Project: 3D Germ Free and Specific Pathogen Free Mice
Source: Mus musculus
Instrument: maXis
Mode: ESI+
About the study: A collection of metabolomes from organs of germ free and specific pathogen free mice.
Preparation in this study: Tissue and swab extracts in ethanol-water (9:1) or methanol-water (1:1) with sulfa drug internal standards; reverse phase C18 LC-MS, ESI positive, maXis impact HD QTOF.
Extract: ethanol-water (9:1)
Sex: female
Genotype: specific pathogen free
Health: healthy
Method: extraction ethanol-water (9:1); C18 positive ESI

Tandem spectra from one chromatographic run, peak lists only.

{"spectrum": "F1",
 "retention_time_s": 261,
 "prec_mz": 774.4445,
 "data": [[262.923, 17], [288.125, 23], [337.259, 18], [462.268, 80], [463.268, 38], [475.236, 18], [480.276, 100], [481.280, 52], [482.275, 19], [498.292, 42], [514.297, 18], [516.298, 33], [573.433, 20], [717.010, 18]]}

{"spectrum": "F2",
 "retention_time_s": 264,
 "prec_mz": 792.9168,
 "data": [[130.104, 19], [355.254, 19], [462.268, 39], [463.274, 23], [480.275, 100], [481.284, 55], [482.276, 24], [498.283, 21], [516.296, 28], [517.283, 25], [538.279, 46], [539.286, 47], [555.248, 20], [560.272, 19]]}

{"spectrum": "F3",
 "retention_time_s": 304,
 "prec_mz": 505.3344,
 "data": [[95.050, 11], [133.110, 14], [164.928, 12], [185.139, 12], [197.767, 13], [313.143, 11], [315.027, 12], [344.029, 12], [358.171, 13], [373.255, 12], [387.874, 13], [403.164, 12], [422.122, 11], [505.336, 100]]}

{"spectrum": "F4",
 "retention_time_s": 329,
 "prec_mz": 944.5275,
 "data": [[141.017, 18], [147.065, 20], [159.027, 18], [203.180, 16], [208.174, 13], [219.206, 13], [405.349, 16], [423.361, 100], [424.365, 20], [441.372, 90], [442.375, 30], [520.732, 13], [599.390, 36], [635.404, 13]]}

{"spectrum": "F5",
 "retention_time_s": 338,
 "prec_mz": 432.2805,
 "data": [[107.085, 21], [119.088, 39], [129.104, 23], [145.102, 19], [171.117, 19], [175.127, 21], [227.181, 19], [306.217, 19], [319.223, 19], [361.176, 19], [366.667, 28], [413.306, 27], [414.297, 23], [432.281, 100]]}

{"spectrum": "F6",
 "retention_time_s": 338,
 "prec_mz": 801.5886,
 "data": [[82.072, 16], [110.070, 26], [161.134, 17], [186.122, 17], [200.939, 16], [314.146, 17], [355.265, 100], [356.266, 32], [373.277, 34], [374.269, 21], [397.212, 16], [423.365, 29], [425.360, 18], [441.371, 23]]}

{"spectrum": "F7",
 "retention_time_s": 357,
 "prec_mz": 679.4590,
 "data": [[102.050, 8], [187.113, 9], [195.120, 8], [202.126, 8], [217.098, 10], [327.180, 8], [448.079, 8], [460.198, 8], [502.309, 9], [514.379, 10], [576.355, 8], [656.319, 8], [677.377, 9], [679.463, 100]]}

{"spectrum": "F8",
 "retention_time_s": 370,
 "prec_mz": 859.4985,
 "data": [[110.045, 10], [143.854, 10], [203.100, 26], [221.091, 9], [260.155, 10], [437.191, 100], [438.196, 17], [449.245, 8], [568.347, 8], [606.259, 9], [674.296, 10], [678.483, 11], [765.237, 9], [796.577, 10]]}

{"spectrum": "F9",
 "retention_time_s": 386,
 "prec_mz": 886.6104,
 "data": [[104.108, 18], [184.070, 9], [217.142, 10], [275.192, 9], [357.277, 28], [358.275, 12], [373.205, 10], [375.292, 11], [376.291, 12], [454.159, 9], [493.296, 13], [494.326, 100], [495.320, 24], [496.322, 13]]}

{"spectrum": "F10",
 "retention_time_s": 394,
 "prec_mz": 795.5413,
 "data": [[117.098, 12], [165.089, 10], [184.079, 10], [267.104, 10], [372.237, 10], [393.204, 12], [473.188, 15], [478.287, 14], [483.244, 17], [485.737, 13], [516.243, 17], [542.314, 12], [616.169, 12], [795.544, 100]]}

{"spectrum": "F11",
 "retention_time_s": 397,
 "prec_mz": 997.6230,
 "data": [[104.109, 18], [184.074, 11], [290.932, 10], [454.213, 8], [484.246, 9], [520.337, 100], [521.342, 61], [521.449, 10], [540.309, 10], [542.321, 20], [550.289, 8], [566.329, 11], [568.326, 8], [682.143, 8]]}

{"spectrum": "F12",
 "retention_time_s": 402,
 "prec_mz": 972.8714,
 "data": [[124.999, 19], [246.156, 41], [317.200, 18], [356.191, 23], [356.219, 25], [431.230, 26], [488.259, 100], [489.259, 26], [496.338, 21], [497.339, 24], [518.318, 70], [520.329, 32], [559.303, 43], [559.338, 17]]}

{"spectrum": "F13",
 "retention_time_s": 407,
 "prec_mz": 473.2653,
 "data": [[145.996, 5], [150.947, 7], [164.007, 6], [194.998, 6], [221.118, 5], [277.157, 6], [292.943, 5], [313.273, 13], [415.220, 28], [415.290, 7], [425.854, 5], [433.231, 100], [434.232, 20], [449.203, 7]]}

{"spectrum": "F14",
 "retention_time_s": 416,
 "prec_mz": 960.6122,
 "data": [[184.075, 4], [339.288, 23], [340.289, 9], [419.250, 6], [462.296, 15], [463.298, 5], [480.307, 100], [481.307, 33], [482.314, 7], [482.358, 6], [502.280, 6], [522.354, 18], [523.354, 9], [524.360, 4]]}

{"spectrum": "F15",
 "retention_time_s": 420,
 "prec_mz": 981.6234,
 "data": [[104.108, 19], [106.114, 9], [307.974, 7], [416.815, 7], [461.785, 9], [482.346, 7], [485.262, 17], [496.332, 15], [497.335, 9], [522.354, 11], [523.357, 21], [544.333, 100], [545.339, 17], [546.361, 9]]}

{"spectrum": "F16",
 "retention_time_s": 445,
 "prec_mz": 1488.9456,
 "data": [[464.319, 9], [482.324, 100], [482.409, 7], [483.328, 28], [484.328, 16], [504.306, 7], [505.320, 11], [524.372, 33], [525.375, 9], [526.311, 13], [963.640, 39], [964.647, 16], [986.663, 7], [1007.613, 20]]}

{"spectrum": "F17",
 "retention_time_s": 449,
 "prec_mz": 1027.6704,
 "data": [[104.109, 7], [104.127, 8], [107.087, 7], [395.170, 8], [421.309, 6], [487.265, 10], [487.299, 7], [491.679, 6], [524.364, 16], [546.354, 100], [546.424, 9], [546.469, 7], [547.360, 41], [548.358, 6]]}

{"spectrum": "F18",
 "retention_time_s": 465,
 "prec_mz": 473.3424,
 "data": [[97.051, 10], [105.068, 17], [139.069, 8], [168.083, 8], [204.141, 8], [207.139, 9], [216.082, 9], [216.135, 10], [243.126, 9], [293.157, 9], [298.137, 8], [409.802, 10], [431.298, 10], [473.345, 100]]}

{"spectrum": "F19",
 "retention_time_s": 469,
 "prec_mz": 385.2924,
 "data": [[133.108, 6], [133.167, 5], [139.079, 8], [149.094, 6], [164.049, 7], [279.024, 5], [281.727, 5], [324.221, 6], [324.328, 23], [325.332, 7], [327.070, 5], [344.313, 5], [355.835, 6], [385.293, 100]]}

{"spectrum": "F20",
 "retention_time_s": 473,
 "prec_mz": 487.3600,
 "data": [[137.007, 9], [142.034, 13], [145.032, 8], [158.916, 9], [183.116, 9], [243.257, 13], [246.030, 9], [257.121, 8], [282.792, 12], [321.122, 10], [383.151, 9], [405.231, 11], [471.358, 9], [487.363, 100]]}

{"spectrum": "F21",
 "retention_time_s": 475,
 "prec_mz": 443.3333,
 "data": [[107.083, 6], [109.056, 8], [128.980, 6], [147.122, 8], [163.109, 6], [182.124, 8], [188.169, 6], [208.130, 6], [279.153, 7], [286.168, 8], [315.273, 14], [424.079, 8], [441.314, 13], [443.335, 100]]}

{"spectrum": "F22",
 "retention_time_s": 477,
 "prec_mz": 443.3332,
 "data": [[93.070, 7], [107.083, 7], [111.077, 7], [113.005, 7], [164.112, 7], [164.989, 8], [183.043, 8], [209.116, 9], [226.135, 6], [237.110, 7], [328.224, 7], [333.176, 9], [441.289, 10], [443.333, 100]]}

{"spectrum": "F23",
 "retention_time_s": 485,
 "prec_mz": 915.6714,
 "data": [[233.197, 8], [250.795, 7], [316.996, 8], [401.267, 20], [402.277, 10], [424.473, 8], [475.306, 10], [536.584, 9], [537.396, 100], [538.295, 9], [538.398, 34], [539.399, 10], [540.422, 9], [564.312, 8]]}

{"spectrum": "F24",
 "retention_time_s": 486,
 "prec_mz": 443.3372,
 "data": [[93.068, 11], [99.043, 8], [131.083, 9], [137.095, 8], [166.128, 8], [179.156, 9], [190.034, 8], [251.180, 9], [295.214, 10], [341.192, 10], [349.307, 9], [363.208, 8], [364.949, 9], [443.332, 100]]}

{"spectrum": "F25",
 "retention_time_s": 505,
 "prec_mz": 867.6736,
 "data": [[240.280, 4], [356.353, 4], [357.235, 4], [451.229, 4], [472.308, 4], [479.263, 4], [495.867, 6], [521.796, 5], [535.364, 5], [537.395, 100], [537.729, 4], [538.398, 30], [539.394, 19], [846.258, 4]]}

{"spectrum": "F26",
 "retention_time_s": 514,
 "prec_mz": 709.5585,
 "data": [[184.073, 12], [185.074, 5], [186.079, 7], [349.213, 8], [349.269, 7], [350.234, 6], [351.249, 26], [352.254, 10], [353.266, 100], [354.271, 29], [355.272, 4], [379.281, 80], [380.286, 28], [381.285, 5]]}

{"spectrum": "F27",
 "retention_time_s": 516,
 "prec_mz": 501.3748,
 "data": [[124.118, 8], [142.950, 7], [151.115, 9], [167.070, 9], [169.050, 10], [169.082, 8], [179.036, 9], [199.990, 8], [239.052, 8], [240.061, 8], [265.122, 9], [461.279, 10], [499.858, 7], [501.377, 100]]}

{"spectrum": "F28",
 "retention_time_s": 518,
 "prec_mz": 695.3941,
 "data": [[127.055, 5], [209.041, 5], [243.052, 5], [317.212, 6], [327.134, 5], [333.242, 5], [335.276, 7], [337.169, 10], [338.166, 5], [343.223, 9], [354.268, 5], [379.283, 6], [514.181, 5], [695.392, 100]]}

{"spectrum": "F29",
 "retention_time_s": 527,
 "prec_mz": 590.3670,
 "data": [[184.074, 18], [207.139, 18], [223.097, 20], [234.147, 30], [260.126, 15], [262.142, 16], [280.152, 17], [391.208, 14], [418.213, 14], [478.249, 16], [530.346, 14], [532.347, 15], [588.346, 14], [590.365, 100]]}

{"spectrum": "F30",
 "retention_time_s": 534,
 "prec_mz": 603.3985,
 "data": [[129.088, 15], [143.021, 15], [189.021, 15], [250.141, 23], [279.210, 15], [304.178, 13], [361.203, 17], [409.273, 22], [431.245, 13], [441.309, 15], [521.399, 17], [522.398, 17], [543.373, 30], [603.400, 100]]}

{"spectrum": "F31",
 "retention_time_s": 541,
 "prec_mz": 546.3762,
 "data": [[137.137, 10], [166.069, 12], [190.064, 18], [190.127, 10], [195.067, 14], [322.125, 22], [323.183, 11], [434.249, 44], [434.346, 12], [435.251, 23], [437.210, 19], [544.401, 11], [544.481, 11], [546.373, 100]]}

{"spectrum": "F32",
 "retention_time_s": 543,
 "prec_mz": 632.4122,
 "data": [[55.987, 9], [107.085, 9], [301.219, 12], [345.147, 10], [378.221, 9], [405.298, 12], [460.268, 13], [461.273, 11], [520.288, 18], [572.388, 27], [573.395, 23], [575.351, 12], [630.403, 11], [632.410, 100]]}

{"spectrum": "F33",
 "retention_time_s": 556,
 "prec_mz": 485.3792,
 "data": [[111.119, 16], [118.973, 16], [123.120, 14], [196.088, 14], [216.001, 14], [238.110, 16], [319.801, 13], [340.246, 14], [342.306, 21], [384.292, 13], [396.681, 17], [458.367, 16], [483.377, 16], [485.382, 100]]}

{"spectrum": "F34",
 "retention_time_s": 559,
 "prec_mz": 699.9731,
 "data": [[175.130, 5], [184.075, 100], [185.076, 7], [186.121, 4], [244.166, 5], [273.198, 4], [274.112, 4], [315.199, 4], [352.178, 6], [389.253, 4], [490.314, 4], [505.336, 4], [659.452, 4], [699.969, 12]]}

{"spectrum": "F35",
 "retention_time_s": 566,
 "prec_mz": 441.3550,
 "data": [[107.087, 13], [116.075, 13], [117.070, 13], [121.100, 12], [139.018, 11], [149.128, 14], [157.089, 11], [189.051, 14], [192.193, 13], [299.061, 12], [328.184, 13], [370.318, 13], [400.204, 14], [441.356, 100]]}

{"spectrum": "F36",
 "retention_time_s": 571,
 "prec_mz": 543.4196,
 "data": [[169.022, 14], [182.919, 12], [212.132, 17], [213.183, 15], [240.124, 28], [241.128, 12], [258.131, 20], [370.254, 26], [371.257, 12], [432.230, 15], [482.388, 20], [483.377, 18], [540.384, 12], [543.421, 100]]}

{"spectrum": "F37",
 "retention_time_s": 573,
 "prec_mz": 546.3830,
 "data": [[139.074, 22], [167.071, 17], [183.065, 29], [185.082, 29], [227.091, 19], [432.238, 27], [434.250, 42], [437.217, 34], [489.324, 16], [489.355, 19], [543.420, 39], [544.358, 20], [544.425, 31], [546.377, 100]]}

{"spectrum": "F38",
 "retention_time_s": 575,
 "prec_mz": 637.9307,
 "data": [[131.102, 36], [200.121, 44], [203.126, 49], [211.097, 100], [229.140, 41], [261.173, 54], [271.135, 44], [307.196, 36], [454.237, 36], [475.284, 39], [556.407, 47], [633.394, 48], [636.403, 46], [637.929, 47]]}

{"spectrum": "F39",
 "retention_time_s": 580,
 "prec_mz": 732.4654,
 "data": [[147.856, 6], [184.074, 34], [233.084, 6], [260.162, 12], [261.164, 6], [306.170, 25], [306.226, 6], [307.169, 6], [559.323, 7], [613.451, 7], [670.424, 7], [672.436, 18], [673.444, 12], [732.466, 100]]}

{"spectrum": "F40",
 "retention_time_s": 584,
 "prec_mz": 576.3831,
 "data": [[89.064, 26], [132.103, 20], [133.083, 18], [145.087, 18], [175.137, 20], [208.963, 19], [211.095, 19], [272.229, 18], [351.263, 19], [377.201, 18], [399.274, 18], [412.865, 19], [573.366, 21], [576.381, 100]]}

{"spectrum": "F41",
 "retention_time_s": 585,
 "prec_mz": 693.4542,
 "data": [[85.067, 7], [124.085, 6], [184.073, 8], [211.092, 7], [227.127, 11], [242.293, 7], [253.142, 6], [329.241, 6], [367.318, 12], [437.218, 6], [505.354, 12], [506.355, 12], [691.455, 8], [693.454, 100]]}

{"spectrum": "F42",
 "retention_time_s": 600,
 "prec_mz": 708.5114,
 "data": [[184.073, 100], [185.076, 16], [203.179, 12], [237.113, 12], [495.264, 24], [551.326, 62], [552.327, 21], [607.396, 34], [608.395, 30], [609.389, 12], [663.450, 72], [664.453, 20], [665.458, 17], [687.468, 12]]}

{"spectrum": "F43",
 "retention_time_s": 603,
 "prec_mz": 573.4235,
 "data": [[169.079, 12], [177.086, 21], [241.080, 13], [244.097, 12], [247.107, 15], [248.090, 15], [377.239, 14], [403.240, 12], [413.257, 12], [461.301, 15], [465.278, 12], [571.419, 14], [571.479, 13], [573.423, 100]]}

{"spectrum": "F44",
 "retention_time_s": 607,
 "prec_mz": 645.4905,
 "data": [[164.921, 12], [166.097, 10], [235.128, 13], [237.154, 11], [263.881, 10], [292.988, 11], [303.222, 10], [320.203, 10], [371.180, 11], [507.272, 10], [533.335, 11], [636.986, 12], [643.547, 10], [645.493, 100]]}

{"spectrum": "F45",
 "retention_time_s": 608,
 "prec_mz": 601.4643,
 "data": [[166.102, 6], [197.077, 5], [199.151, 5], [230.932, 6], [267.127, 5], [267.162, 5], [284.815, 5], [327.163, 6], [375.200, 5], [430.234, 6], [459.372, 5], [543.429, 5], [570.159, 5], [601.465, 100]]}

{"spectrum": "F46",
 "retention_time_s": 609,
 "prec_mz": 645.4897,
 "data": [[90.995, 17], [117.096, 13], [130.100, 13], [142.086, 11], [175.135, 11], [219.101, 10], [329.172, 10], [346.241, 10], [447.343, 10], [479.349, 10], [517.043, 10], [529.484, 12], [643.519, 13], [645.491, 100]]}

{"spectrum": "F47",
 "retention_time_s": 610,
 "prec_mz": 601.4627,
 "data": [[102.087, 8], [109.098, 9], [125.099, 8], [133.087, 14], [146.915, 8], [203.142, 11], [226.147, 8], [279.133, 9], [286.982, 8], [311.137, 8], [322.165, 10], [599.128, 9], [599.427, 10], [601.463, 100]]}

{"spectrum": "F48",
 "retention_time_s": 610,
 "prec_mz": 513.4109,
 "data": [[96.912, 6], [243.055, 6], [257.261, 5], [281.126, 5], [283.260, 7], [326.821, 5], [353.357, 6], [376.333, 6], [399.202, 5], [423.417, 6], [454.841, 5], [459.504, 5], [469.313, 6], [513.411, 100]]}

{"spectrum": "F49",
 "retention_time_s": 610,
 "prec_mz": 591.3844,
 "data": [[193.051, 22], [211.062, 24], [221.144, 21], [267.132, 23], [285.136, 31], [309.324, 26], [310.312, 40], [311.309, 22], [419.235, 21], [479.263, 34], [531.366, 23], [589.395, 21], [589.435, 30], [591.384, 100]]}

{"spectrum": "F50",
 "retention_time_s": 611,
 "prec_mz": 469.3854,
 "data": [[80.953, 3], [108.129, 3], [113.018, 3], [209.076, 4], [225.879, 3], [283.160, 3], [297.280, 3], [303.236, 3], [348.268, 3], [351.130, 3], [391.350, 3], [466.536, 3], [467.363, 3], [469.388, 100]]}

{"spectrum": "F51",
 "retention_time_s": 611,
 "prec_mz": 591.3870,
 "data": [[195.062, 17], [211.059, 30], [213.076, 22], [229.073, 15], [242.294, 12], [285.132, 27], [310.312, 37], [311.310, 13], [479.258, 24], [481.280, 18], [531.368, 17], [532.369, 16], [588.424, 15], [591.384, 100]]}

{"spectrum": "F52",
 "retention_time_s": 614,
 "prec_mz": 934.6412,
 "data": [[415.175, 24], [471.236, 43], [527.295, 100], [528.301, 22], [563.218, 24], [581.238, 66], [582.244, 18], [637.302, 70], [638.300, 19], [693.363, 62], [694.369, 24], [731.420, 27], [749.428, 48], [750.429, 32]]}

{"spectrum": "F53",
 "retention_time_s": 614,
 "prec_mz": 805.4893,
 "data": [[187.132, 19], [415.173, 46], [416.179, 28], [471.241, 56], [472.241, 30], [527.302, 100], [528.303, 29], [563.222, 54], [564.227, 18], [581.242, 28], [619.284, 26], [620.282, 26], [675.350, 39], [802.545, 21]]}

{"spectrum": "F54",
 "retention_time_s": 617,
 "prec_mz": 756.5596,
 "data": [[80.951, 4], [97.080, 4], [145.090, 4], [173.151, 3], [184.072, 3], [293.132, 4], [352.173, 4], [399.238, 4], [405.234, 3], [607.391, 4], [663.455, 4], [697.481, 4], [754.534, 6], [756.558, 100]]}

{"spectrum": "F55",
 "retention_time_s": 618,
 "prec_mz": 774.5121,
 "data": [[115.075, 8], [157.102, 8], [161.081, 8], [242.148, 8], [334.166, 12], [345.306, 8], [421.215, 8], [602.382, 7], [606.602, 8], [654.483, 9], [714.478, 12], [771.513, 9], [772.500, 10], [774.512, 100]]}

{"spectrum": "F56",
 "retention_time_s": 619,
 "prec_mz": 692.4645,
 "data": [[161.098, 25], [181.047, 17], [251.089, 33], [252.098, 16], [269.107, 18], [310.117, 17], [463.385, 16], [579.312, 23], [632.433, 32], [661.657, 18], [688.472, 22], [689.480, 57], [690.479, 32], [692.458, 100]]}

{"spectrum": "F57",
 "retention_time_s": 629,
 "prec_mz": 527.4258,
 "data": [[93.072, 14], [129.072, 11], [135.085, 11], [190.892, 11], [197.082, 12], [209.112, 12], [318.260, 12], [393.215, 16], [395.141, 12], [413.191, 11], [471.343, 14], [524.314, 21], [525.460, 13], [527.429, 100]]}

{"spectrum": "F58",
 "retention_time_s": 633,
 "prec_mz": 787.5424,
 "data": [[142.876, 12], [186.122, 12], [203.132, 13], [255.937, 13], [327.099, 12], [331.271, 14], [394.973, 13], [593.403, 13], [723.414, 12], [727.518, 16], [728.502, 12], [785.520, 21], [786.015, 42], [787.544, 100]]}

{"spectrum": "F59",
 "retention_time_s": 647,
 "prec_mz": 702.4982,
 "data": [[157.125, 85], [157.146, 59], [177.111, 100], [215.165, 89], [233.173, 55], [235.048, 52], [264.239, 55], [372.184, 69], [383.150, 57], [411.318, 67], [515.275, 55], [529.354, 71], [540.401, 55], [702.504, 91]]}

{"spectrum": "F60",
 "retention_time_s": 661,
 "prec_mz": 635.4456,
 "data": [[94.064, 12], [107.968, 12], [175.000, 16], [197.093, 12], [229.137, 17], [250.253, 17], [355.088, 12], [409.190, 13], [521.314, 31], [523.327, 17], [529.024, 12], [632.430, 14], [633.434, 85], [635.447, 100]]}

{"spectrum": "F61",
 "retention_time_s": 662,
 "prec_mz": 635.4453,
 "data": [[158.968, 13], [203.130, 14], [206.036, 15], [261.162, 16], [335.155, 13], [375.199, 15], [455.429, 13], [482.520, 13], [511.564, 15], [521.293, 14], [524.323, 31], [632.407, 13], [633.427, 20], [635.446, 100]]}

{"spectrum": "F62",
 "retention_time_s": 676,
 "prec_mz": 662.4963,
 "data": [[90.980, 16], [100.865, 17], [101.099, 17], [225.031, 16], [252.148, 14], [299.141, 14], [309.170, 14], [337.175, 23], [360.206, 14], [550.363, 14], [551.873, 15], [615.526, 14], [616.424, 17], [662.495, 100]]}

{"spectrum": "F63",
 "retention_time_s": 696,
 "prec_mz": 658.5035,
 "data": [[225.075, 10], [226.081, 10], [293.094, 10], [356.222, 9], [395.080, 10], [432.231, 12], [434.256, 10], [544.364, 26], [545.384, 11], [546.373, 43], [547.381, 23], [656.487, 45], [656.570, 12], [658.500, 100]]}

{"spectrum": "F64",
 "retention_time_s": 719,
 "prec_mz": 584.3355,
 "data": [[154.068, 61], [172.079, 46], [245.083, 17], [310.257, 53], [311.255, 19], [347.092, 19], [349.085, 20], [355.278, 19], [409.322, 46], [410.331, 38], [436.333, 19], [462.346, 19], [538.362, 17], [584.336, 100]]}

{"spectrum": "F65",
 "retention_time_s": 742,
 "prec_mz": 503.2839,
 "data": [[120.983, 13], [123.045, 11], [147.004, 12], [191.107, 11], [194.987, 12], [229.002, 13], [233.036, 12], [365.081, 12], [456.352, 12], [457.285, 12], [501.192, 13], [501.327, 25], [501.383, 25], [503.284, 100]]}

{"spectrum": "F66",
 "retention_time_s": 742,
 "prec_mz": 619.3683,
 "data": [[87.044, 17], [123.040, 18], [231.098, 18], [262.259, 17], [300.787, 19], [314.960, 18], [365.112, 17], [416.764, 19], [418.983, 17], [455.164, 18], [475.293, 20], [573.370, 20], [617.400, 20], [619.363, 100]]}

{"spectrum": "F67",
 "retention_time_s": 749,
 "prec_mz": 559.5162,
 "data": [[162.054, 21], [162.996, 21], [217.925, 24], [226.952, 39], [237.114, 26], [282.913, 30], [283.267, 23], [321.154, 28], [387.154, 22], [422.106, 24], [485.212, 23], [557.280, 24], [557.484, 36], [559.510, 100]]}

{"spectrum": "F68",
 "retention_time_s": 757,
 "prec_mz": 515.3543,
 "data": [[135.000, 20], [157.086, 15], [162.998, 22], [175.008, 14], [208.920, 14], [223.117, 14], [256.261, 23], [283.259, 29], [284.275, 13], [311.287, 15], [315.206, 13], [469.227, 17], [513.409, 16], [515.354, 100]]}

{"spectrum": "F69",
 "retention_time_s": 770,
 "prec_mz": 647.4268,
 "data": [[87.048, 29], [111.067, 30], [186.120, 100], [206.137, 28], [207.066, 29], [215.141, 28], [226.959, 36], [234.177, 29], [244.169, 30], [302.198, 33], [336.217, 31], [441.131, 34], [560.506, 32], [603.020, 31]]}

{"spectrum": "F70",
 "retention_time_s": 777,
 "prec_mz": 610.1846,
 "data": [[167.052, 18], [221.083, 20], [239.096, 30], [240.090, 31], [268.001, 17], [281.054, 15], [282.281, 16], [285.012, 34], [299.060, 25], [300.063, 17], [355.070, 100], [356.071, 27], [357.066, 25], [419.002, 16]]}

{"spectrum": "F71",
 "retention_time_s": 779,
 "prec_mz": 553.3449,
 "data": [[90.977, 15], [135.023, 17], [158.964, 15], [206.098, 14], [221.148, 18], [224.117, 14], [226.954, 22], [283.092, 14], [315.321, 15], [338.204, 15], [449.205, 17], [550.630, 100], [551.345, 20], [551.633, 33]]}

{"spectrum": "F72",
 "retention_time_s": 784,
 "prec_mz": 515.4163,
 "data": [[85.104, 58], [89.004, 50], [90.984, 78], [95.085, 58], [115.024, 59], [143.019, 48], [196.961, 50], [226.950, 52], [242.292, 62], [270.001, 50], [279.164, 55], [335.857, 64], [513.397, 61], [513.415, 100]]}

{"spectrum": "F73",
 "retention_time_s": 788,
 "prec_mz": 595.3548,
 "data": [[66.032, 12], [113.138, 11], [161.083, 20], [175.147, 12], [315.235, 21], [320.217, 15], [339.285, 16], [440.332, 11], [525.269, 14], [526.299, 11], [537.395, 100], [538.399, 61], [539.401, 15], [592.394, 13]]}

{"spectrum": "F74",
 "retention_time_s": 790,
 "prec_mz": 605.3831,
 "data": [[89.058, 6], [182.192, 6], [213.012, 9], [242.938, 6], [266.992, 7], [368.882, 7], [369.203, 10], [537.393, 100], [537.584, 7], [538.403, 22], [539.389, 13], [540.704, 9], [571.917, 7], [603.416, 15]]}
